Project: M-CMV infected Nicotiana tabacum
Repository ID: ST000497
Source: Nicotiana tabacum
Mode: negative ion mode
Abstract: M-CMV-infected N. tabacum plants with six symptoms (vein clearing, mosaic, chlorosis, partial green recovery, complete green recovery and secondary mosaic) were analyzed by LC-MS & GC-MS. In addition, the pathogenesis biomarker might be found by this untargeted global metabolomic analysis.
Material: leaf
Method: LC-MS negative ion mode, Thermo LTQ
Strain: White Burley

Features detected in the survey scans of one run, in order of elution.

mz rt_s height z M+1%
276.3 46 3.6e3 - -
297.0 46 2.9e3 - -
353.1 46 2.8e3 - -
202.0 46 2.3e3 - -
295.0 46 2.1e3 - -
293.0 46 2.0e3 - -
614.0 46 1.9e3 - -
436.4 46 1.8e3 - -
462.9 46 1.6e3 - -
492.2 46 1.6e3 - -
339.0 46 1.5e3 - -
141.0 46 1.4e3 - -
739.9 46 1.4e3 - -
429.1 46 1.3e3 - -
669.1 46 1.2e3 - -
668.3 46 1.2e3 - -
730.5 46 1.0e3 - -
662.0 46 9.6e2 - -
335.0 46 4.0e3 - -
302.3 46 2.3e3 - -
200.2 46 2.2e3 - -
531.1 46 1.3e3 - -
504.4 46 1.1e3 - -
282.0 46 9.9e2 - -
403.1 46 9.6e2 - -
457.0 46 7.5e2 - -
203.0 47 5.3e3 - -
277.8 47 1.4e3 - -
471.0 47 1.3e3 1 29
371.0 47 1.3e3 - -
305.1 47 9.3e2 - -
302.0 47 2.6e3 - -
236.1 47 2.0e3 - -
503.5 47 1.1e3 - -
314.4 47 1.0e3 - -
553.2 47 7.3e2 - -
362.1 48 3.7e3 - -
349.8 48 1.2e3 - -
110.2 48 7.8e2 - -
204.1 48 5.1e3 - -
86.2 48 4.1e3 - -
509.7 48 7.5e2 - -
205.0 49 3.2e3 - -
440.5 49 3.3e3 - -
566.0 49 1.6e3 - -
528.1 49 1.4e3 1 51
503.0 49 1.3e3 - -
550.2 49 1.1e3 - -
401.1 49 1.1e3 - -
767.2 49 9.7e2 - -
780.9 49 8.4e2 - -
766.2 49 6.8e2 - -
387.0 50 5.2e3 - -
441.0 50 4.4e3 - -
420.9 50 4.1e3 - -
379.1 50 4.1e3 - -
478.8 50 3.3e3 1 45
418.8 50 3.3e3 - -
218.2 50 3.1e3 - -
743.2 50 2.2e3 1 56
400.9 50 1.8e3 - -
480.9 50 1.1e3 - -
727.3 50 1.1e3 - -
543.0 50 8.5e2 - -
406.2 50 8.1e2 - -
559.0 50 7.9e2 - -
518.8 50 7.5e2 - -
422.1 50 3.0e3 - -
274.1 50 1.3e3 - -
551.2 50 1.0e3 - -
496.5 50 9.0e2 - -
130.0 51 4.9e3 - -
234.1 51 2.4e3 - -
106.1 51 2.4e3 - -
178.1 52 2.1e3 - -
665.2 52 7.0e2 - -
311.0 52 4.7e3 - -
333.1 52 1.2e3 - -
221.0 53 4.8e3 - -
222.2 53 3.6e3 - -
309.2 53 3.6e3 1 33
288.1 53 1.1e3 - -
303.0 53 9.8e2 - -
260.0 54 2.6e3 - -
326.1 54 6.8e2 - -
304.0 54 4.3e3 1 26
265.0 54 3.1e3 - -
236.8 55 3.2e3 1 23
307.1 56 1.6e3 - -
234.0 57 1.3e3 - -
351.0 57 7.9e2 - -
382.2 58 1.1e3 - -
536.2 58 9.7e2 1 45
244.1 59 9.9e2 - -
242.0 59 1.8e3 - -
327.2 61 3.0e3 1 14
503.1 61 1.1e3 - -
395.1 62 4.5e3 1 12
197.1 62 4.1e3 - -
243.1 62 2.1e3 - -
